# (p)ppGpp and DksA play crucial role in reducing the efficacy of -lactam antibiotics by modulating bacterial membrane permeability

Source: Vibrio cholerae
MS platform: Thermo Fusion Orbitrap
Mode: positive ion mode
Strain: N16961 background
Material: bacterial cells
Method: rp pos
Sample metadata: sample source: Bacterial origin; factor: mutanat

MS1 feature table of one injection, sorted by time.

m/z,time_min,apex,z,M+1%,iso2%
280.0968,6.72,4.8e3,-,-,-
215.0663,6.72,4.2e3,-,-,-
621.8419,6.75,3.3e4,2,73,-
148.9757,6.75,1.7e4,-,-,-
235.2461,6.75,5.2e3,-,-,-
118.0945,6.75,5.1e3,-,-,-
430.0883,6.75,4.1e3,-,-,-
255.2683,6.75,3.7e3,-,-,-
521.8167,6.78,2.2e4,2,47,-
461.2429,6.78,1.5e4,-,-,-
565.3326,6.78,1.4e4,-,-,-
165.0523,6.78,6.9e3,-,-,-
594.1582,6.78,4.7e3,-,-,-
279.2724,6.78,4.5e3,-,-,-
250.2014,6.78,4.4e3,-,-,-
211.1330,6.78,4.0e3,-,-,-
376.2596,6.78,3.7e3,-,-,-
394.2337,6.81,1.1e4,-,-,-
181.0406,6.81,6.9e3,-,-,-
209.0784,6.81,4.8e3,-,-,-
159.9823,6.81,4.5e3,-,-,-
217.0319,6.81,4.5e3,-,-,-
387.0964,6.81,4.5e3,-,-,-
178.0355,6.81,4.4e3,-,-,-
171.0992,6.84,1.7e4,-,-,-
215.1642,6.84,1.4e4,-,-,-
187.0965,6.84,6.1e3,-,-,-
131.0704,6.84,5.4e3,-,-,-
145.0496,6.84,5.1e3,-,-,-
521.1362,6.84,4.9e3,-,-,-
390.1113,6.84,4.5e3,-,-,-
332.2796,6.84,4.4e3,-,-,-
117.1023,6.84,4.1e3,-,-,-
193.1223,6.84,3.9e3,-,-,-
299.1983,6.84,3.6e3,-,-,-
174.0761,6.84,3.5e3,-,-,-
104.0707,6.84,3.3e3,-,-,-
177.1638,6.87,1.1e4,-,-,-
136.1050,6.87,7.7e3,-,-,-
241.2049,6.87,6.8e3,-,-,-
205.1224,6.87,6.0e3,-,-,-
142.9491,6.87,5.7e3,-,-,-
253.2527,6.87,5.7e3,-,-,-
302.2075,6.87,4.9e3,-,-,-
428.3818,6.87,4.3e3,-,-,-
148.9758,6.90,2.1e4,-,-,-
205.0859,6.90,1.3e4,-,-,-
346.1974,6.90,1.3e4,-,-,-
613.2830,6.90,9.0e3,-,-,-
132.0656,6.90,8.3e3,-,-,-
167.0679,6.90,6.7e3,-,-,-
146.0812,6.90,6.6e3,-,-,-
151.0754,6.90,6.4e3,-,-,-
243.1955,6.90,4.5e3,-,-,-
171.1744,6.90,4.0e3,-,-,-
328.2231,6.93,2.4e4,-,-,-
237.2213,6.93,1.2e4,-,-,-
223.0959,6.93,5.3e3,-,-,-
168.9803,6.93,4.1e3,-,-,-
218.1832,6.93,3.9e3,-,-,-
288.2251,6.96,7.8e3,-,-,-
187.0714,6.96,4.2e3,-,-,-
229.1436,6.96,4.0e3,-,-,-
518.2823,6.99,2.2e4,-,-,-
240.0964,6.99,2.1e4,-,-,-
165.0910,6.99,1.4e4,-,-,-
195.0628,6.99,6.3e3,-,-,-
163.1118,6.99,4.4e3,-,-,-
392.2877,6.99,3.4e3,-,-,-
135.0441,7.02,1.3e4,-,-,-
372.1058,7.02,9.5e3,-,-,-
157.0261,7.02,6.6e3,-,-,-
206.0668,7.02,5.5e3,-,-,-
212.0530,7.02,4.0e3,-,-,-
229.2163,7.02,3.2e3,-,-,-
207.0994,7.05,6.7e3,-,-,-
356.0695,7.05,5.8e3,-,-,-
299.2469,7.05,5.1e3,-,-,-
195.1228,7.05,5.1e3,-,-,-
158.9631,7.05,4.4e3,-,-,-
217.8672,7.05,4.1e3,-,-,-
137.0596,7.05,4.1e3,-,-,-
125.1326,7.05,4.0e3,-,-,-
175.1110,7.05,3.7e3,-,-,-
144.1101,7.05,3.4e3,-,-,-
162.9914,7.08,3.3e4,-,-,-
185.0808,7.08,1.1e4,-,-,-
112.1203,7.08,9.4e3,-,-,-
355.2820,7.08,3.7e3,-,-,-
209.1148,7.11,2.0e4,-,-,-
213.1098,7.11,5.5e3,-,-,-
229.1799,7.11,5.2e3,-,-,-
345.1951,7.11,4.3e3,-,-,-
127.0754,7.14,2.5e4,-,-,-
148.9758,7.14,2.1e4,-,-,-
169.1223,7.14,1.5e4,-,-,-
171.1016,7.14,9.7e3,-,-,-
543.3142,7.14,8.7e3,-,-,-
241.2046,7.14,6.5e3,-,-,-
211.2057,7.14,6.0e3,-,-,-
